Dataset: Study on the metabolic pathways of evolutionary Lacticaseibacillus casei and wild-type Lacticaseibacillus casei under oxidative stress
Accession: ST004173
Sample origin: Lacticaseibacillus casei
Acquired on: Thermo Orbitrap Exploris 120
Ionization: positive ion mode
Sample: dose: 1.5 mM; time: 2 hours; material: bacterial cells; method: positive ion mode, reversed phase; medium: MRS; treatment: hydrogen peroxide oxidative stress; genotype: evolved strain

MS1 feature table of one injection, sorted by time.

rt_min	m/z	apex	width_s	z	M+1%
7.19	885.5535	2.6e6	7	-	-
7.20	830.6199	1.0e7	5	1	47
7.20	74.0964	6.7e6	22	1	6
7.20	217.1045	2.9e6	21	-	-
7.20	929.5799	2.0e6	8	-	-
7.21	836.5754	5.7e6	6	1	35
7.22	567.3867	1.3e7	3	1	32
7.22	562.4312	1.0e7	3	1	35
7.24	90.5069	1.4e7	15	-	-
7.24	523.3606	1.1e7	3	1	32
7.24	518.4050	6.6e6	3	1	33
7.24	474.3789	4.6e6	3	1	28
7.24	430.3525	2.0e6	3	-	-
7.24	479.3343	8.9e6	3	1	29
7.24	628.4420	2.7e6	4	1	40
7.25	786.5941	8.5e6	5	1	41
7.25	224.1280	5.6e6	12	1	12
7.25	791.5496	5.4e6	5	-	-
7.25	435.3081	4.6e6	3	1	31
7.25	792.5494	4.5e6	6	1	39
7.25	841.5273	2.8e6	6	-	-
7.25	797.5018	2.8e6	6	1	48
7.25	633.3970	2.0e6	3	-	-
7.26	90.5069	1.5e7	1	-	-
7.26	317.2326	2.9e6	6	1	22
7.26	665.9255	2.0e6	4	2	73
7.27	589.3709	3.6e6	3	1	38
7.27	584.4156	3.1e6	3	1	36
7.27	753.4754	2.3e6	5	1	49
7.28	540.3896	4.0e6	3	1	34
7.28	501.3188	6.4e6	3	1	29
7.28	545.3450	6.4e6	3	1	34
7.28	641.4350	3.2e6	4	2	78
7.29	118.0862	1.2e7	19	-	-
7.29	457.2926	2.9e6	3	1	30
7.29	748.5225	2.5e6	6	1	31
7.29	496.3634	3.2e6	4	1	38
7.29	884.6311	2.4e6	5	1	47
7.30	643.9124	2.8e6	4	2	79
7.30	747.5237	2.8e6	5	-	-
7.31	619.4219	5.0e6	4	2	68
7.31	621.8991	3.8e6	4	2	77
7.31	742.5686	5.0e6	4	1	41
7.32	100.5099	1.4e7	2	-	-
7.32	89.0083	3.5e6	2	-	-
7.32	599.8862	3.5e6	4	2	63
7.32	840.6047	2.3e6	4	1	52
7.33	111.5189	1.4e7	2	-	-
7.33	223.9882	6.9e6	8	-	-
7.33	337.2204	5.3e6	4	2	53
7.33	597.4083	4.2e6	4	2	62
7.33	442.2433	2.2e6	4	2	60
7.33	325.2204	2.1e6	4	2	41
7.34	401.2168	9.0e6	4	2	47
7.34	338.2289	4.8e6	4	2	45
7.34	174.9567	4.7e6	6	-	-
7.34	358.7425	4.5e6	3	-	-
7.34	421.7301	4.5e6	4	2	65
7.34	112.5174	4.3e6	3	-	-
7.34	384.7677	2.6e6	4	2	40
7.34	339.2258	2.4e6	2	2	41
7.34	575.3950	2.2e6	3	-	-
7.34	338.2178	2.2e6	4	-	-
7.34	243.8841	2.2e6	6	-	-
7.34	89.0083	1.2e7	1	-	-
7.34	73.5318	8.7e6	1	-	-
7.34	113.5183	4.6e6	1	-	-
7.34	357.7337	4.3e6	4	-	-
7.34	402.2151	3.6e6	4	2	60
7.35	101.5086	4.2e6	4	-	-
7.35	70.9913	3.9e6	3	-	-
7.35	98.9612	2.1e6	3	-	-
7.35	114.0165	1.5e7	3	-	-
7.35	91.0082	1.5e7	3	-	-
7.35	92.5034	1.4e7	3	-	-
7.35	188.9785	7.7e6	3	-	-
7.35	286.9061	7.1e6	6	1	20
7.35	92.0063	5.7e6	4	-	-
7.35	93.5032	4.2e6	4	-	-
7.35	184.0015	3.9e6	4	-	-
7.35	345.7338	3.0e6	4	2	48
7.35	119.5279	2.6e6	4	-	-
7.35	181.0144	2.6e6	3	-	-
7.35	115.9641	2.3e6	4	-	-
7.35	95.0438	2.2e6	3	-	-
7.35	211.0104	2.1e6	4	-	-
7.36	143.9589	1.4e7	3	1	4
7.36	132.0351	1.3e7	3	-	-
7.36	140.9957	1.2e7	4	1	6
7.36	226.0120	8.8e6	4	1	8
7.36	100.0110	7.2e6	3	-	-
7.36	92.0047	5.0e6	3	-	-
7.36	332.9161	4.5e6	3	-	-
7.36	133.0331	4.1e6	3	-	-
7.36	334.9116	3.6e6	2	-	-
7.36	78.9989	3.4e6	4	-	-
7.36	291.8897	3.0e6	3	-	-
7.36	143.9808	2.9e6	4	-	-
7.36	82.5371	2.7e6	3	-	-
7.36	285.9106	2.6e6	6	-	-
7.36	325.9373	2.6e6	6	-	-
7.36	120.0255	2.2e6	3	-	-
7.36	293.8850	2.2e6	3	-	-
7.36	190.9781	2.1e6	4	-	-
7.36	156.9906	9.0e6	4	1	7
7.36	208.0150	2.7e6	3	-	-
7.36	140.9617	2.2e6	3	-	-
7.36	359.2438	2.1e6	4	-	-
7.36	94.5449	2.0e6	2	-	-
7.37	185.9832	1.1e7	3	-	-
7.37	98.0135	3.9e6	3	-	-
7.37	144.9568	2.5e6	2	-	-
7.37	181.9882	4.3e6	3	-	-
7.38	102.5354	1.5e7	3	-	-
7.38	100.0756	8.6e6	1	-	-
7.38	157.9884	3.1e6	3	-	-
7.38	125.9862	1.3e7	3	1	5
7.38	82.0222	1.2e7	2	-	-
7.38	70.0126	5.3e6	3	-	-
7.38	102.5324	2.9e6	3	-	-
7.38	110.0083	2.8e6	4	-	-
7.38	119.0136	2.7e6	3	-	-
7.38	82.0191	2.5e6	3	-	-
7.38	123.0487	2.0e6	3	-	-
7.38	130.5216	5.4e6	4	-	-
7.38	195.9933	4.5e6	4	-	-
7.38	111.0388	3.1e6	3	-	-
7.38	110.5414	2.5e6	2	-	-
7.39	225.9113	2.7e6	4	-	-
7.39	176.9528	2.4e6	6	-	-
7.39	82.0223	9.9e6	1	-	-
7.39	266.9378	6.2e6	4	1	11
7.39	201.9756	4.2e6	4	-	-
7.40	111.0161	3.1e6	2	-	-
7.41	101.0709	3.5e6	7	-	-
7.43	116.5241	2.7e6	3	-	-
7.43	89.5067	8.6e6	3	-	-
7.44	122.5471	5.6e6	3	-	-
7.45	89.5067	9.0e6	2	-	-
7.46	282.9098	2.1e6	7	1	18
7.47	98.5120	2.0e6	4	-	-
7.48	83.0604	2.2e6	2	-	-
7.48	90.5069	1.3e7	1	-	-
7.50	118.0862	7.2e6	11	-	-
7.50	98.5120	2.0e6	2	-	-
7.51	89.5069	1.0e7	1	-	-
7.53	110.0200	1.1e7	12	-	-
7.54	89.5067	1.0e7	3	-	-
7.55	90.5258	3.5e6	2	-	-
7.55	83.0604	2.2e6	2	-	-
7.57	98.5120	2.5e6	4	-	-
7.58	83.0604	2.3e6	3	-	-
7.60	89.5067	9.6e6	4	-	-
7.63	90.5258	2.2e6	3	-	-
7.64	98.5120	2.5e6	4	-	-
7.66	90.5258	1.9e6	2	-	-
7.67	110.0201	8.5e6	2	-	-
7.71	98.5120	2.9e6	5	-	-
7.71	83.0604	2.4e6	12	-	-
7.75	88.0757	4.5e6	4	-	-
7.77	98.5120	3.2e6	2	-	-
7.79	89.5067	1.3e7	4	-	-
7.82	88.0757	4.5e6	4	-	-
7.88	98.5120	5.4e6	7	-	-
7.88	88.0757	4.2e6	1	-	-
7.90	112.0180	4.1e6	2	1	3
7.92	110.0200	1.0e7	2	-	-
7.92	118.0862	6.3e6	2	-	-
7.92	98.5120	5.6e6	2	-	-
7.92	88.0757	4.3e6	2	-	-
